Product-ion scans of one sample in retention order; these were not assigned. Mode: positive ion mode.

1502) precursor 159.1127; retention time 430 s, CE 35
[141.0614, 100], [116.0626, 52], [131.1078, 28], [102.0706, 16], [117.0146, 15], [150.1249, 14], [115.1408, 14], [132.1461, 10], [127.1539, 7], [114.0649, 7]

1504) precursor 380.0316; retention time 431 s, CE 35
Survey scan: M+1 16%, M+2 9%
[311.9378, 100]

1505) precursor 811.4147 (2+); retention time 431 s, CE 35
[736.7681, 100], [680.3594, 57], [737.5712, 26], [1165.5469, 20], [788.4528, 19], [666.1597, 13], [722.8029, 9], [1222.4728, 8], [1164.4951, 7], [794.1777, 6]

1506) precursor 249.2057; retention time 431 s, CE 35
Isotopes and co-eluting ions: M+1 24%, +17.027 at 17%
[173.0047, 100], [115.0378, 32], [117.0739, 13], [175.0031, 9], [231.0828, 7], [101.0971, 6]

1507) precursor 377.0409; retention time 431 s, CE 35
[308.9231, 100], [307.9302, 31]

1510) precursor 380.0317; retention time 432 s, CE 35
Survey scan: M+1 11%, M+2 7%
[311.9539, 100]

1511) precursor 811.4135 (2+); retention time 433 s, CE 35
[737.0930, 100], [680.2288, 39], [788.5116, 20], [680.9391, 15], [1165.5560, 14], [666.2034, 13], [722.8223, 12], [736.3638, 11], [1164.6451, 8], [1222.5527, 6]

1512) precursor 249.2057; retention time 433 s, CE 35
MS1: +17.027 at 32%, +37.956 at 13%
[173.0337, 100], [115.0521, 33], [117.1023, 13], [231.0043, 9], [175.0505, 8]

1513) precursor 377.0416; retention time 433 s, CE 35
[308.9909, 100], [308.0128, 31]

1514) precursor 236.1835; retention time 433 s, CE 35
[86.0747, 100], [87.0823, 57], [166.1011, 9], [176.0681, 6], [190.0728, 4], [218.0812, 4]

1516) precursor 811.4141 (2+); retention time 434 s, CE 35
[736.9450, 100], [680.4875, 40], [1165.5233, 15], [788.3153, 14], [722.8348, 12], [666.2700, 10], [788.9755, 7], [793.5622, 7], [1222.5696, 7], [1164.5559, 7]

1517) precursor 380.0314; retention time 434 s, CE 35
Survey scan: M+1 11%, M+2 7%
[311.9385, 100]

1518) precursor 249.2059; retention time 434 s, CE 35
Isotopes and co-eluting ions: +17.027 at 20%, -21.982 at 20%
[173.0451, 100], [115.0614, 33], [117.0926, 10], [231.0173, 7], [174.9636, 6], [101.0450, 5]

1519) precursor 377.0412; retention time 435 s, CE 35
[309.0505, 100], [307.9924, 30]

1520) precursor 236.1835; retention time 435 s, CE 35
[87.1009, 100], [166.0358, 19], [176.0668, 7], [217.9521, 3]

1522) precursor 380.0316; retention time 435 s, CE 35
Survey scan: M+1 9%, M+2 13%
[311.9739, 100]

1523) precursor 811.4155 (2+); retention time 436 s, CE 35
[736.9012, 100], [680.3431, 49], [722.9538, 15], [1165.5579, 15], [788.3110, 10], [666.5299, 10], [793.6099, 9], [1164.5411, 8], [789.0137, 8], [737.8680, 6]

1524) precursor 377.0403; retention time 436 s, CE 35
[308.9956, 100], [308.0004, 32]

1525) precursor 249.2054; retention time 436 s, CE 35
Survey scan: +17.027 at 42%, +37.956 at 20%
[173.0555, 100], [115.0119, 35], [117.1151, 14], [231.0792, 10], [174.9881, 8], [100.9865, 7]

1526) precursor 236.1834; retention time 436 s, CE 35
[86.0869, 100], [87.1168, 62], [166.1436, 10], [176.1052, 3]

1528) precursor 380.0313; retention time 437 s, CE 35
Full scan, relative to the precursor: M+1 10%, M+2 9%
[311.9176, 100]

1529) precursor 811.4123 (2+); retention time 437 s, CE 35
[736.7806, 100], [680.5300, 42], [737.4329, 31], [788.6826, 21], [1165.4878, 16], [666.1501, 13], [679.8242, 13], [722.8245, 12], [793.6392, 11], [1222.5222, 9]

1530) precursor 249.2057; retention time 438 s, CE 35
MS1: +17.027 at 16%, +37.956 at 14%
[173.0864, 100], [115.0619, 33], [117.1243, 13], [101.0718, 7], [231.0367, 7], [174.9922, 7]

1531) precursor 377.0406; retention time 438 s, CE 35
[308.9302, 100], [307.9968, 32]

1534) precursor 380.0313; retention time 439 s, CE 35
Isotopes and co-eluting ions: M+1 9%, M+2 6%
[311.9062, 100]

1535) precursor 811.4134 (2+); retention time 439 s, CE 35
[736.7645, 100], [680.2532, 46], [788.6301, 30], [737.4193, 28], [1165.5103, 24], [722.9343, 17], [680.9590, 13], [666.5434, 12], [1164.4762, 10], [1222.5930, 9]

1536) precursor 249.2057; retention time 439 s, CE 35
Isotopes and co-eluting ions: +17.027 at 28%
[173.0386, 100], [115.0584, 35], [117.1275, 13], [101.0964, 7], [231.0566, 6], [174.9278, 6]

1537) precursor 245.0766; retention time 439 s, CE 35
[112.9908, 100], [227.0402, 7], [130.1567, 6], [209.0905, 6], [116.1481, 5], [170.0452, 4]

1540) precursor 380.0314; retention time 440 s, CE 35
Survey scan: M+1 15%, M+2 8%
[311.9510, 100]

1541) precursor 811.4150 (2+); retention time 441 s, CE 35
[736.7662, 100], [680.2145, 54], [737.4807, 36], [788.4410, 23], [1165.5435, 21], [681.0192, 14], [666.2449, 13], [722.7576, 12], [1222.5032, 9], [793.5712, 9]

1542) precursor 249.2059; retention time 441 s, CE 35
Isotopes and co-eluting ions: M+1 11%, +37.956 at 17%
[173.0598, 100], [117.1400, 10], [174.9969, 7], [101.0366, 7], [231.0063, 6]

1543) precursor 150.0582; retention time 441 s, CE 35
[133.0464, 100], [104.0598, 35]

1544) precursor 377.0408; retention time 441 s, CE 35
[308.9897, 100], [308.0342, 41]

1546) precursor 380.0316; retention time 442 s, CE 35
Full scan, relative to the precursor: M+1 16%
[311.9237, 100]

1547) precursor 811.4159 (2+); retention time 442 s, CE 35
[736.8911, 100], [680.2811, 39], [788.4985, 15], [1165.5039, 15], [680.9169, 11], [723.1322, 9], [666.6349, 8], [1066.5193, 6], [1164.4961, 6], [794.1472, 5]

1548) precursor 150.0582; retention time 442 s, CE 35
[133.0145, 100], [104.0415, 35]

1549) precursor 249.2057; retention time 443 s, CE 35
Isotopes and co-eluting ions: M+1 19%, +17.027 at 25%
[173.0666, 100], [115.0678, 34], [117.0823, 13], [231.0124, 9], [175.0690, 8], [101.0509, 6]

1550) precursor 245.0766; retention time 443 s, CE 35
[112.9858, 100], [226.9496, 6], [209.0802, 5]

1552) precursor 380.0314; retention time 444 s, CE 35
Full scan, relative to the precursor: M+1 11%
[311.8996, 100]

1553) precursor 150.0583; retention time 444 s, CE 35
[133.0578, 100], [104.0602, 32]

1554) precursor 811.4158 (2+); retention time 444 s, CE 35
[736.7440, 100], [680.1506, 47], [737.4800, 30], [788.5181, 28], [680.9411, 20], [1165.4659, 19], [722.7595, 16], [666.5606, 13], [794.0837, 7], [1066.4973, 7]

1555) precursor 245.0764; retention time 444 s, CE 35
[113.1016, 100], [227.0263, 10], [130.0360, 7], [116.1407, 7], [209.1330, 6], [170.0886, 5], [216.0576, 4], [182.1569, 4]

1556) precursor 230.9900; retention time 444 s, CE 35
[185.1637, 100], [215.1153, 75], [212.2627, 66], [212.9151, 62], [203.0885, 53], [134.9503, 46], [110.9997, 40], [184.0328, 32], [197.0811, 28], [159.0804, 25]

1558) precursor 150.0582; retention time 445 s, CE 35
[133.0553, 100], [104.0786, 34]

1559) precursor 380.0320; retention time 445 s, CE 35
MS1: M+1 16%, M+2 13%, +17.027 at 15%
[311.9580, 100]

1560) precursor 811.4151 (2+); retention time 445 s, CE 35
[736.7332, 100], [680.5554, 43], [737.4385, 26], [679.8849, 21], [788.2841, 18], [1165.5042, 17], [666.5223, 12], [723.1033, 11], [793.6043, 10], [1164.5042, 10]

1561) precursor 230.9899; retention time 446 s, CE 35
[212.8751, 100], [199.0831, 64], [185.0018, 25], [143.1540, 22], [161.0710, 14], [188.7887, 11], [175.0711, 10], [154.1523, 10], [116.1107, 9], [177.1390, 9]

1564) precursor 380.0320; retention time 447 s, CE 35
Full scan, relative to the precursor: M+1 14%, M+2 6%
[311.9286, 100]

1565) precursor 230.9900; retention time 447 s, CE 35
[213.1732, 100], [143.0388, 62], [213.8742, 62], [199.2276, 35], [215.0418, 33], [189.2220, 32], [216.2666, 29], [123.1328, 28], [146.0006, 28], [159.1915, 26]

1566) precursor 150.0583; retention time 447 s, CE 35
[133.0547, 100], [104.0736, 33]

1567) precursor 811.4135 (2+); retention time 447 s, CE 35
[737.0305, 100], [680.3917, 64], [788.5530, 22], [736.4238, 19], [1165.4849, 17], [723.0537, 14], [666.2892, 14], [1164.4037, 8], [794.0947, 8], [1066.4084, 8]

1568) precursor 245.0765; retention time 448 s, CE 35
[112.9974, 100], [227.0418, 6], [209.1396, 4]

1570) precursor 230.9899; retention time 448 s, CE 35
[185.0533, 100], [161.1787, 79], [82.8936, 38], [140.9210, 32]

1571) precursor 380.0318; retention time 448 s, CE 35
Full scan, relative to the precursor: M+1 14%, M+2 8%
[311.9865, 100]

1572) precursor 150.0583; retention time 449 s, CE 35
[133.0387, 100], [104.1004, 34]

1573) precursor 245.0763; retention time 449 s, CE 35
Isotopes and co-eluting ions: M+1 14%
[113.0820, 100], [227.0903, 6], [170.0425, 5], [130.0085, 4], [209.1017, 4], [116.1394, 3]

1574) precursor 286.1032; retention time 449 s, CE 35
[241.9893, 100], [267.8380, 87], [224.0038, 85], [124.0088, 51], [226.0984, 48], [244.2032, 34], [188.1259, 32], [225.1447, 31], [201.1999, 24], [196.0382, 24]

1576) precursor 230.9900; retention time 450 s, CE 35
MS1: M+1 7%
[175.1669, 100], [213.1626, 81], [147.1579, 57], [163.1787, 30]

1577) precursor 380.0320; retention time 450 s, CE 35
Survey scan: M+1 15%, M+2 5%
[311.9897, 100]

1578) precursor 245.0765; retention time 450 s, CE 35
[113.0561, 100], [227.1185, 5], [209.0337, 4]

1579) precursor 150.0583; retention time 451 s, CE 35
[133.0429, 100], [104.0918, 33]

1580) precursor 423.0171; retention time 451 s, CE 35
[404.9491, 100], [358.6872, 18], [361.0063, 11], [327.0985, 10], [317.0515, 8], [362.9928, 6], [231.0500, 4], [342.9477, 4], [376.8655, 3], [249.1366, 3]

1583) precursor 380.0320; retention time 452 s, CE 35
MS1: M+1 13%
[311.9601, 100]

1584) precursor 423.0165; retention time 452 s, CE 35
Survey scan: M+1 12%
[404.9648, 100], [361.0891, 9], [358.7189, 9], [316.8378, 5], [343.1641, 5], [231.0355, 4]

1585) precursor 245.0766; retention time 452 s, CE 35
[113.1382, 100], [227.0851, 7], [209.1478, 4], [170.0268, 4], [130.1138, 3]

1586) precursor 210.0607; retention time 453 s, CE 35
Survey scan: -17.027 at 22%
[192.9580, 100], [174.9721, 6]

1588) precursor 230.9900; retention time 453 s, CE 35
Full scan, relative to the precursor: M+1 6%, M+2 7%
[213.1111, 100], [121.0779, 46], [124.8819, 39], [203.1344, 33], [127.0329, 27], [148.8767, 23]

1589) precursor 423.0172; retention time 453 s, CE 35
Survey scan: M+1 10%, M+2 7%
[404.9813, 100], [327.0557, 11], [316.9450, 10], [327.6769, 5], [414.0967, 5], [361.0134, 4], [386.9777, 4], [386.0310, 4], [331.0403, 4]

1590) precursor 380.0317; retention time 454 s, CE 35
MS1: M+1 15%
[311.9392, 100]

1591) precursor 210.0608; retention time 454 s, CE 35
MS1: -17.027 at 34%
[192.9418, 100], [175.0069, 6]

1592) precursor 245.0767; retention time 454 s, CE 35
[113.1394, 100], [227.0732, 4], [170.0401, 3], [209.1330, 3]

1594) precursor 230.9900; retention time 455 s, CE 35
[159.2006, 100], [131.9303, 68], [195.0697, 54], [198.9850, 50], [213.1497, 50], [189.1040, 36], [107.9523, 32]

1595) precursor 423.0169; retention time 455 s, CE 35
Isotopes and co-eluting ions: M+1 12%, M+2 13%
[405.0746, 100], [317.0408, 14], [358.8061, 8], [361.0401, 7], [298.7448, 7], [385.6819, 5], [319.1455, 4]

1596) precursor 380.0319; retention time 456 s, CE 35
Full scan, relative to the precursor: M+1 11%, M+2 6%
[311.9579, 100]

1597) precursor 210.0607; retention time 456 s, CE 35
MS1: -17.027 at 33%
[192.9672, 100], [174.9642, 6]

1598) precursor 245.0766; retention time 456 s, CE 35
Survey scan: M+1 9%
[113.0439, 100], [227.1549, 4]

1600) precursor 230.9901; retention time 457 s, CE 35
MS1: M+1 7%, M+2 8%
[167.2317, 100], [185.3898, 71], [213.1411, 63], [159.0650, 56], [149.0827, 50], [176.4256, 38], [166.4582, 36], [86.1959, 24], [163.4939, 20]

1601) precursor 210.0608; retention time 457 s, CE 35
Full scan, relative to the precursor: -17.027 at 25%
[192.8831, 100], [175.0276, 6]

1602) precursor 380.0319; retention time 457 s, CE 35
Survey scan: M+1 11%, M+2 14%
[311.9252, 100]

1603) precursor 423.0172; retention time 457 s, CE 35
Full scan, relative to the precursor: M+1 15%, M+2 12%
[404.9713, 100], [358.7007, 11], [361.1735, 10], [327.0280, 10], [387.0349, 5], [385.7742, 5], [379.2769, 4], [230.9416, 4], [316.8582, 4], [377.2278, 3]

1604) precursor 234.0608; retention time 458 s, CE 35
[216.1058, 100], [217.0276, 43], [190.1724, 26], [188.1178, 22], [105.1072, 21], [138.1267, 20], [168.9774, 16], [180.1138, 13], [145.0109, 11], [156.9586, 8]

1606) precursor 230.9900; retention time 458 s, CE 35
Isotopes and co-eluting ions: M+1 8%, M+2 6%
[215.2650, 100], [189.1062, 73], [132.9919, 57], [184.2292, 57], [146.8922, 42], [187.0427, 42]

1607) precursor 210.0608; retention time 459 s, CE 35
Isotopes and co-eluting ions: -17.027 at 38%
[192.9510, 100], [175.0687, 5]

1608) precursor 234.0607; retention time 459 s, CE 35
[216.1385, 100], [188.0819, 64], [192.2358, 58], [163.0623, 52], [188.8623, 38], [177.1985, 31], [144.9417, 31], [217.2643, 31], [206.2090, 30], [190.2265, 30]

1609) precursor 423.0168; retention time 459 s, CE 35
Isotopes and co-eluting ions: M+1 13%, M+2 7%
[405.0290, 100], [358.7992, 11], [327.0929, 8], [317.0081, 8], [343.1111, 5], [379.3214, 3]

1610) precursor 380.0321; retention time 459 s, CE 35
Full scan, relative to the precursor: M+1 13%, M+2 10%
[311.9407, 100]

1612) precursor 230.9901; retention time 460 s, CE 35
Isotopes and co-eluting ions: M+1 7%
[171.1311, 100], [187.0411, 85], [212.0661, 72], [146.0709, 72], [127.0973, 61], [149.1782, 44], [213.0358, 38]

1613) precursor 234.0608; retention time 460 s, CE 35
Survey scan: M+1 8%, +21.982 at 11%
[216.2056, 100], [177.8558, 28], [188.1620, 24], [206.1620, 23], [146.0643, 14], [152.0600, 12], [216.9217, 12], [218.2664, 12], [161.0371, 9], [165.9648, 8]

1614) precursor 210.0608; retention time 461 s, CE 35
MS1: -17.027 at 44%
[192.8974, 100], [174.9814, 5]

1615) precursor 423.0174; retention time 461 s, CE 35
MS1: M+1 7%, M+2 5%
[405.0115, 100], [327.1366, 15], [316.9633, 14], [361.0898, 11], [358.7780, 6], [386.8891, 6], [319.0679, 5]

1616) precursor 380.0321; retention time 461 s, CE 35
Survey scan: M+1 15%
[311.9724, 100]

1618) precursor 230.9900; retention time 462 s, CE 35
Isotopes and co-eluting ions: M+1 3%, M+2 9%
[167.2957, 100], [213.0505, 92], [203.1458, 43], [143.3739, 25], [70.1770, 18], [211.6485, 11]

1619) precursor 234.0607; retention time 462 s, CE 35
[190.1824, 100], [147.0682, 84], [142.0616, 80], [97.0943, 71], [202.0127, 51], [160.1292, 40], [207.1108, 37], [219.1440, 33], [170.1034, 26], [165.9475, 21]

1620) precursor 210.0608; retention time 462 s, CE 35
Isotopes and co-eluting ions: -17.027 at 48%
[192.9154, 100], [175.0122, 6]

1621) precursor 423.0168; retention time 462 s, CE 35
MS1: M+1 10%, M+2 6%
[405.0357, 100], [387.0743, 12], [361.1255, 9], [327.1757, 9], [343.0349, 5], [354.0010, 4], [184.9982, 4], [317.0329, 3], [414.8300, 3], [230.9308, 3]

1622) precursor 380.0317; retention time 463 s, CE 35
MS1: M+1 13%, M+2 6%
[311.9613, 100]

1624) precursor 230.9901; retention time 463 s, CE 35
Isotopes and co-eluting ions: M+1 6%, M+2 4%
[213.1260, 100], [148.1170, 91], [185.0645, 52], [85.0323, 52], [127.0513, 49], [162.1423, 32]

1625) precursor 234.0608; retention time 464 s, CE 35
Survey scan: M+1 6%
[216.2072, 100], [206.1766, 46], [188.1173, 40], [217.1781, 35], [129.0576, 21], [170.9625, 19], [207.2233, 18], [150.1376, 17], [106.0479, 12], [192.1754, 9]

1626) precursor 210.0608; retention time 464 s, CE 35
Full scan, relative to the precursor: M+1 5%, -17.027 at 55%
[192.9778, 100], [175.0167, 6]

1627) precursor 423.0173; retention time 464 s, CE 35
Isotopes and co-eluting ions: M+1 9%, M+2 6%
[404.9602, 100], [358.7186, 8], [327.1163, 7], [316.9330, 6], [360.7927, 5], [385.8068, 5], [319.0003, 4], [386.9627, 4], [343.2100, 3]

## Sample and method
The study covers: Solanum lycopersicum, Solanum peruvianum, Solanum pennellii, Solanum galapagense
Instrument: LTQ-FT (Thermo Fisher Scientific)
Run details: organism: Solanum lycopersicum; tissue: fruit; cultivar: Furikoma
Project: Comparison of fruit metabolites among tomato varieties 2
